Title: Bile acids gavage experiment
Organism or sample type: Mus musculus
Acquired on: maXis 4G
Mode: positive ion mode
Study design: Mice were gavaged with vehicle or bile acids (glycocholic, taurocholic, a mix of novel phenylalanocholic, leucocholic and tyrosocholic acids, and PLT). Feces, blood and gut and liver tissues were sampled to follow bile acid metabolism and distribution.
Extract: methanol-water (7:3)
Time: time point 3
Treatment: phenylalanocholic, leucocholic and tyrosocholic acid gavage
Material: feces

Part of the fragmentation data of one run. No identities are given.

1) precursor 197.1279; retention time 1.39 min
78.992|6
83.065|8
84.049|7
96.051|8
103.060|9
121.029|7
138.953|28
156.957|17
167.069|6
170.955|9
174.973|100
175.970|5
176.984|6
188.973|20
192.973|6
193.006|6
194.992|11

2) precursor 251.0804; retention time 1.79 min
84.087|6
102.971|5
109.104|6
116.061|6
120.082|5
120.959|5
128.913|5
135.092|6
164.976|6
184.983|5
195.911|5
198.931|20
199.930|7
203.935|5
208.121|8
216.944|21
217.026|5
234.951|100
235.951|9

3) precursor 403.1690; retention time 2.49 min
88.036|7
99.048|6
115.018|7
116.067|6
127.045|7
130.096|7
134.080|6
134.100|100
135.100|10
136.079|12
140.042|7
140.070|8
150.091|7
155.119|6
159.076|7
162.974|7
163.124|7
167.116|6
193.062|7
213.041|14
215.132|11
241.108|8
242.114|7
243.123|11
244.100|6
251.030|8
254.115|8
259.144|9
263.068|7
266.118|8
268.848|7
280.093|7
290.337|7
310.831|6
318.138|7
401.132|7

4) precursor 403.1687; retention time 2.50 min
84.054|5
84.085|12
97.038|4
99.051|4
102.054|5
112.950|4
119.056|6
120.081|4
123.097|4
125.076|6
128.007|4
130.092|4
131.088|4
134.099|100
135.105|13
136.078|15
163.086|5
170.050|4
174.009|4
175.987|4
178.102|4
187.108|7
188.109|5
199.069|4
202.052|5
214.081|5
215.128|5
225.082|4
229.005|4
231.080|6
233.020|4
242.120|11
254.034|4
261.096|4
266.945|4
270.118|4

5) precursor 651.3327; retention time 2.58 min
136.062|7
168.067|6
186.074|6
189.084|7
199.111|8
201.126|9
204.087|9
209.065|6
214.145|6
215.108|6
217.081|7
217.119|100
218.121|16
219.113|5
229.086|6
230.161|10
251.976|6
267.136|5
312.109|6
333.180|5
385.208|10
386.219|10
392.652|7
441.140|6
485.307|6
514.436|6
523.900|6
536.735|6
545.171|7
561.303|6
603.806|6
642.321|6

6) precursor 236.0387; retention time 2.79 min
107.051|8
110.060|4
116.052|13
118.072|4
133.058|4
134.064|9
136.078|10
144.049|15
146.063|11
158.097|4
161.044|4
162.057|100
163.060|18
164.071|20
165.076|5
170.062|4
175.115|6
179.116|4
184.005|4
187.003|5
192.032|9
200.001|12
201.044|5
202.018|7
205.016|4
208.062|6
210.007|4
210.044|13
215.974|5
220.029|11
221.012|5
221.035|4
223.024|4
228.015|5
228.055|7
233.988|4

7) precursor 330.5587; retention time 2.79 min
144.046|2
162.056|100
163.060|8
164.073|2
187.144|2
200.006|3
202.015|3
208.061|34
209.063|4
220.030|5
236.022|3
238.038|12
246.007|12
254.032|11
256.049|9
264.019|11
282.027|42
283.030|4
300.039|25

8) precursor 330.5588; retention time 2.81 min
134.062|4
144.047|4
162.056|100
163.059|13
190.051|4
192.033|2
202.016|5
208.060|11
210.044|3
220.027|2
228.056|5
238.038|9
246.006|8
254.034|6
256.048|17
264.017|9
282.027|60
283.033|5
300.038|11

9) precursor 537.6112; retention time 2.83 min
162.056|53
163.060|4
190.051|44
191.056|4
208.061|100
209.063|13
264.018|3
282.029|16
283.030|2
300.036|3
453.059|81
454.062|22
455.064|4
457.054|2
471.069|27
472.071|7

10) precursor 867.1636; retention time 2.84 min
190.050|2
208.061|10
282.028|2
453.059|100
454.062|21
455.065|4
471.070|37
472.073|9
494.084|2
698.062|3

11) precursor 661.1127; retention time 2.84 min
162.057|19
190.051|11
191.058|2
208.062|19
246.006|11
264.015|13
265.019|2
282.027|83
283.033|8
300.039|19
301.041|3
453.059|100
454.063|29
455.059|5
457.064|2
471.068|40
472.071|9

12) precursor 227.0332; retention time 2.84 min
116.053|15
119.056|2
134.061|14
135.068|5
144.047|22
148.040|8
162.057|100
163.061|8
164.068|3
174.023|11
183.018|5
184.010|4
184.972|3
190.020|3
192.035|5
199.998|4
201.028|3
202.019|9
208.028|5
210.043|28
211.049|3
218.015|3
220.030|12
221.032|2
225.029|3

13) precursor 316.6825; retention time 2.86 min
86.101|9
98.064|6
110.075|10
112.088|14
115.088|8
116.074|32
120.084|10
138.067|6
150.095|11
157.112|13
158.087|7
159.114|22
162.058|8
166.054|8
167.094|10
180.103|35
185.104|21
195.156|7
197.130|10
198.113|6
204.078|6
211.088|8
211.156|17
213.171|8
215.134|6
216.124|13
217.126|8
225.136|12
239.116|7
239.151|100
240.150|9
252.048|8
256.050|7
256.179|6
268.179|10
282.035|11

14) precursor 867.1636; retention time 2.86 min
162.063|2
187.062|3
190.048|3
190.108|2
207.005|3
208.058|13
209.062|8
230.046|5
232.040|2
241.102|3
250.097|4
265.981|3
283.122|3
302.106|3
318.127|2
352.145|3
357.018|3
404.194|3
422.034|2
439.659|3
453.057|100
454.062|25
455.060|7
455.200|2
456.058|2
456.836|2
459.257|3
465.130|2
471.073|39
472.075|16
483.116|2
494.084|5
632.366|2
698.088|3
773.356|2
789.827|2

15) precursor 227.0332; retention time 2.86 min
79.059|3
91.054|4
107.054|4
110.077|3
113.073|3
116.054|4
119.050|3
122.063|4
134.064|24
135.070|3
136.081|6
144.049|21
145.049|6
148.045|4
150.118|4
162.058|100
163.059|13
168.019|4
172.008|5
174.026|19
174.987|9
180.034|3
180.998|3
184.010|5
184.979|5
189.015|4
189.053|3
190.023|5
192.033|7
200.003|7
202.018|13
208.029|18
210.043|23
211.028|4
218.015|5
220.030|20

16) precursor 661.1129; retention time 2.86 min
116.074|6
136.061|7
138.059|5
162.057|23
187.109|6
187.145|10
190.049|12
204.099|5
208.060|17
213.120|5
215.133|5
216.096|8
230.047|6
231.044|5
245.105|5
246.005|11
246.125|6
257.119|6
264.020|6
269.118|10
282.027|100
283.031|5
284.040|5
300.035|19
324.101|5
368.153|5
385.081|5
386.186|5
453.055|94
454.064|30
455.058|10
456.105|5
470.985|5
471.069|42
472.046|5
472.072|6

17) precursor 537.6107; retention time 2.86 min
110.078|6
137.109|6
156.077|13
162.057|51
173.131|7
189.091|6
190.053|25
197.126|6
200.134|7
201.127|15
208.062|100
209.067|8
215.101|7
251.116|8
255.108|7
258.151|7
260.198|7
282.023|9
311.114|7
329.052|7
342.163|9
383.863|7
411.070|7
431.713|7
438.185|8
439.074|11
440.248|7
453.061|64
454.060|19
457.074|8
471.076|24
476.195|8
495.290|8
509.007|8
517.055|7
534.261|10

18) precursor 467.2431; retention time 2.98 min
84.084|10
101.075|18
110.076|16
129.105|12
144.071|8
162.057|8
173.098|11
175.122|8
182.095|12
187.109|9
196.069|17
199.108|9
201.124|100
202.104|9
202.130|12
203.130|9
208.099|11
211.079|8
223.107|10
225.085|8
239.080|20
239.110|8
268.121|8
279.131|13
282.029|10
285.128|8
309.156|8
322.073|9
341.149|9
357.103|8
362.199|8
365.150|9
422.149|10
449.241|8
450.237|8
467.245|37

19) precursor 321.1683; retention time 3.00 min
84.085|16
86.066|8
86.101|15
110.076|24
112.090|24
120.083|16
129.100|13
130.088|33
136.078|49
143.091|8
146.067|20
147.115|40
156.075|9
158.092|14
160.076|17
162.058|17
169.025|8
175.124|9
178.082|13
191.086|10
201.118|19
206.092|9
206.123|9
207.071|12
223.107|100
224.107|20
229.113|8
232.172|8
260.125|11
260.199|15
274.158|8
277.125|24
278.133|9
295.119|9
302.119|16
319.149|14

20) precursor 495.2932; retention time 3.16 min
84.084|5
98.100|5
100.081|6
112.115|11
129.107|2
129.141|8
155.119|19
166.087|2
169.132|3
171.150|3
173.132|2
183.116|3
212.178|2
213.091|6
225.090|17
226.095|3
229.201|4
231.109|3
253.084|7
254.089|3
271.097|8
324.161|5
350.175|6
351.178|3
367.195|4
368.186|5
369.183|3
421.209|17
422.206|3
452.252|9
453.260|4
466.267|36
467.270|12
478.268|23
479.271|5
495.294|100

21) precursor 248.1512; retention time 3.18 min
91.058|9
101.071|6
103.058|11
107.054|26
110.074|15
112.116|37
113.075|11
118.043|10
120.062|22
121.065|8
131.051|23
146.042|10
149.061|7
155.120|42
156.124|21
163.041|9
176.013|7
178.080|8
181.074|7
182.074|18
183.084|7
184.006|17
197.094|19
202.020|8
206.118|20
210.068|10
220.027|29
221.032|8
222.044|15
225.090|100
229.203|7
230.018|8
238.039|80
239.042|8
240.053|32
241.059|9

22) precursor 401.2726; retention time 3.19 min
86.101|15
100.080|6
128.052|6
132.048|3
146.062|100
147.065|12
167.156|17
168.139|7
174.057|8
182.154|3
184.004|3
185.164|3
186.025|4
189.123|4
192.066|8
195.149|9
199.180|8
202.018|3
204.031|3
213.160|17
214.046|17
214.160|4
220.027|8
222.043|5
223.083|2
230.014|10
238.039|21
239.045|4
240.055|14
241.058|2
248.022|14
265.989|3
266.033|61
267.039|4
281.217|2
284.043|6

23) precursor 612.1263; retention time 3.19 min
146.062|5
192.068|7
230.012|11
240.056|4
248.022|14
249.020|3
266.033|100
267.035|12
268.033|2
284.044|19
421.068|87
422.073|19
423.074|4
439.078|24
440.080|6

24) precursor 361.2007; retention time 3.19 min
86.102|8
102.058|7
120.081|11
121.070|7
130.077|5
136.078|6
146.064|18
154.048|10
162.058|5
164.116|7
171.113|8
173.083|5
175.123|12
183.111|11
185.110|9
195.113|6
201.122|6
210.080|6
216.146|6
217.136|6
221.129|15
222.105|5
230.010|5
237.107|5
237.134|8
242.144|5
251.050|5
251.100|100
255.146|6
261.155|5
263.143|7
266.033|17
267.036|6
285.132|5
287.202|5
359.017|5

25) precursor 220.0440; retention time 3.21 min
98.981|3
99.041|2
101.047|3
118.067|5
120.086|5
128.029|4
128.053|39
130.065|4
132.047|8
142.079|3
145.993|3
146.062|100
147.066|11
149.014|3
152.953|3
158.011|3
159.035|3
161.961|3
162.051|5
168.041|3
174.003|5
174.030|5
175.018|3
176.981|4
184.005|22
186.020|10
202.018|10
203.016|5
204.142|3
204.941|3
206.007|2
210.029|3
210.053|4
215.126|3

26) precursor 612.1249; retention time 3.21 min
115.089|3
147.079|3
175.122|3
183.148|3
187.075|3
187.107|3
187.135|3
192.066|4
204.093|2
208.109|3
226.128|3
228.141|3
230.011|16
235.106|3
240.048|4
243.135|5
248.019|11
249.025|3
252.131|4
254.113|3
266.032|95
267.032|6
284.047|11
303.158|2
326.207|3
335.034|3
379.167|2
421.071|100
422.072|24
423.162|3
433.028|3
439.079|21
440.078|9
478.214|3
565.269|3
587.256|3

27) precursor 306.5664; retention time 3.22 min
59.900|3
86.102|7
110.076|4
130.063|4
132.046|3
134.060|3
136.076|7
146.062|100
147.067|11
155.087|3
156.080|3
173.135|3
174.059|7
184.010|5
186.023|6
192.067|5
202.016|7
202.061|3
214.042|4
219.049|3
220.030|7
222.042|7
230.012|8
230.130|3
234.073|3
236.047|3
238.038|31
239.039|5
240.053|24
244.074|4
248.020|12
249.027|3
258.071|6
266.032|60
267.033|7
284.043|16

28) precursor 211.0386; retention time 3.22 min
104.050|10
112.080|6
120.081|9
128.053|62
129.054|9
130.072|7
132.049|8
135.064|5
138.070|6
140.029|4
140.960|8
146.063|100
147.065|24
148.071|6
150.967|7
156.020|6
158.030|5
158.978|5
161.032|5
167.058|4
174.021|6
174.050|5
175.018|5
175.058|4
176.979|12
182.056|5
183.062|4
184.008|9
185.020|6
186.962|4
188.977|4
192.032|10
194.989|10
195.987|5
202.018|14
202.075|5

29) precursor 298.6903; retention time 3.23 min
81.054|11
84.087|7
86.102|10
93.044|7
110.076|100
120.083|13
128.105|7
130.068|15
130.086|9
136.081|8
145.048|8
146.061|15
156.081|9
166.061|25
167.067|9
175.075|12
178.137|35
179.139|7
207.035|7
213.087|7
223.150|12
226.090|7
234.127|12
239.089|8
239.114|10
248.005|8
251.148|45
252.046|7
252.159|11
254.178|9
255.074|10
259.043|7
266.029|11
268.059|7
268.099|7
283.128|7

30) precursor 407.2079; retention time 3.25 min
84.049|11
84.086|26
86.101|15
102.060|31
119.049|9
120.083|64
129.107|27
130.092|18
131.088|16
136.078|99
137.079|12
147.116|45
148.121|13
152.088|10
156.077|9
173.131|18
175.123|13
180.079|14
183.115|20
201.123|39
202.088|26
211.105|10
214.045|12
215.143|10
229.119|9
246.124|54
247.110|100
248.114|14
271.176|10
274.117|21
275.104|14
293.109|15
294.178|79
295.189|13
393.250|9
403.160|22

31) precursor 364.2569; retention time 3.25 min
84.086|5
95.094|4
99.097|4
100.080|6
107.053|26
110.013|4
110.078|7
112.077|5
119.055|4
120.084|15
127.128|16
128.110|100
129.114|7
136.043|4
136.078|8
145.067|6
146.064|4
149.059|9
150.071|4
180.087|4
189.057|7
195.034|4
198.196|5
199.179|10
200.068|4
206.118|25
207.126|5
220.035|4
220.134|13
223.149|5
237.153|5
238.078|4
241.044|4
277.192|5
291.093|4
333.057|4

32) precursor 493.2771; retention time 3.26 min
84.088|9
98.100|19
100.079|9
112.115|15
113.120|10
155.120|46
168.075|7
175.073|7
177.054|7
182.125|8
197.128|11
209.102|7
212.175|10
229.202|37
235.120|8
251.069|25
252.075|11
253.090|7
265.085|91
266.088|34
267.095|9
268.095|8
269.081|11
270.105|9
282.108|7
312.057|7
322.143|18
339.227|7
347.102|9
368.185|10
450.236|8
464.248|7
465.268|10
466.273|22
478.272|11
493.277|100

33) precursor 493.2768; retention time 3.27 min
86.102|14
100.080|13
119.054|12
120.060|21
120.083|21
136.064|10
136.078|12
155.121|30
156.121|15
175.119|11
180.078|10
181.103|10
187.147|9
198.057|9
209.092|9
212.174|10
214.190|9
224.132|9
225.109|13
229.201|22
235.145|17
251.069|54
254.087|9
256.000|11
265.085|100
266.032|11
266.089|21
267.102|12
281.130|11
282.102|9
348.160|10
366.170|10
452.251|12
464.246|12
476.251|10
493.279|72

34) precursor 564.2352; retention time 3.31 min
104.058|8
110.074|10
120.086|7
129.106|12
136.080|10
137.063|10
145.032|11
147.124|6
149.065|6
153.069|6
156.079|9
177.056|100
186.125|8
187.110|6
200.139|7
207.109|8
212.151|7
226.108|6
250.143|14
253.117|6
267.028|6
267.169|64
268.170|14
275.167|6
291.095|6
301.069|7
303.170|6
310.133|8
311.205|7
318.115|6
335.100|6
362.148|7
371.103|6
443.209|7
452.164|6
523.226|6

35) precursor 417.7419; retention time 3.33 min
84.049|15
95.089|7
110.076|28
128.076|8
130.070|14
136.080|11
146.094|10
156.078|100
159.067|7
171.073|9
183.149|13
184.157|8
185.167|7
187.139|7
195.070|12
196.061|7
211.140|30
212.100|19
215.144|8
216.124|32
217.125|9
225.061|7
239.110|8
239.130|8
240.092|11
241.098|8
242.142|10
251.153|8
253.143|13
255.144|22
266.074|8
267.071|7
272.129|7
283.100|9
310.206|9
385.164|7

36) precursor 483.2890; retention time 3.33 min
84.049|13
88.042|11
107.058|9
110.079|10
116.073|12
120.083|12
129.069|7
130.090|8
135.116|10
156.081|13
157.138|9
167.079|7
173.128|9
182.084|14
187.107|15
187.151|15
188.071|10
195.079|7
195.110|7
197.100|7
197.129|8
204.123|7
206.116|26
211.123|7
213.141|10
222.113|10
231.153|9
250.140|12
251.130|8
253.141|100
286.128|10
287.117|8
289.151|8
307.185|8
431.232|7
480.258|8

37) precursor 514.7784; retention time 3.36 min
86.101|31
116.074|8
130.091|9
143.122|54
147.116|12
157.137|29
167.075|8
169.136|28
171.114|100
185.128|28
206.117|11
217.137|68
219.131|8
239.174|10
245.133|36
253.157|8
255.145|30
261.090|25
272.171|44
273.171|8
277.191|9
278.134|8
284.196|42
285.203|15
294.219|15
302.154|10
360.167|11
369.186|14
374.171|18
386.210|36
431.198|8
445.200|11
485.280|69
486.283|19
496.281|10
512.259|9

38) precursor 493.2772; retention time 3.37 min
91.058|4
100.078|6
110.100|5
112.116|14
119.052|19
120.063|10
120.084|6
129.145|9
130.070|4
130.084|4
136.077|3
155.095|4
155.119|44
171.147|4
187.146|3
193.110|5
195.084|4
213.101|4
214.190|10
229.204|30
230.205|4
251.069|37
252.075|6
253.079|7
265.084|100
266.091|18
269.079|5
287.139|4
322.142|6
348.151|3
351.169|5
366.170|5
419.200|4
450.237|4
464.257|19
493.277|57

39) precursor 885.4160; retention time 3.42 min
127.043|4
147.116|4
251.136|5
265.104|16
265.156|4
266.105|7
284.039|4
352.075|4
353.147|4
404.252|6
416.241|3
431.151|3
435.199|3
440.257|3
442.270|100
443.268|45
444.282|8
474.186|5
510.262|3
589.171|4
594.242|4
631.265|6
640.067|3
654.217|4
718.723|4
728.389|4
734.483|6
755.282|4
772.318|7
774.342|5
830.351|7
838.587|3

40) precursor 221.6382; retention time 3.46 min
107.053|14
108.057|2
116.053|4
134.062|8
144.046|13
145.049|2
148.040|3
162.057|100
163.060|13
206.116|6
